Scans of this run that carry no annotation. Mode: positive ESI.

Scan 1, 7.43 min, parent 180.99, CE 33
131.98 6
133.02 61
134.05 100
134.95 21
161.14 3
162.13 9
163.05 35
164.17 3

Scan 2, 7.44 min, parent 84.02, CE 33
83.81 100

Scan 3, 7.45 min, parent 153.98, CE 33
106.97 4
125.03 4
135.15 20
135.81 100
136.95 4
153.89 4

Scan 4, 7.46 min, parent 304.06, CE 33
199.10 18
285.39 5
286.29 10
286.96 100

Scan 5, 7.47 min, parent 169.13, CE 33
122.10 6
123.10 3
139.95 8
140.94 100
150.00 14
151.04 37
152.13 12

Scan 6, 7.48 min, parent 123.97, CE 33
67.85 7
94.93 3
106.01 7
106.90 100
123.88 78

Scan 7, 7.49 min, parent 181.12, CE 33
132.48 14
133.14 54
134.06 100
135.01 28
136.04 4
162.15 10
163.05 24
164.10 4

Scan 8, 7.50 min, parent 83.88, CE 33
83.17 3
83.82 100

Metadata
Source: Nicotiana tabacum
This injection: method: LC-MS positive ion mode, Thermo LTQ; strain: White Burley; material: leaf
Project: M-CMV infected Nicotiana tabacum
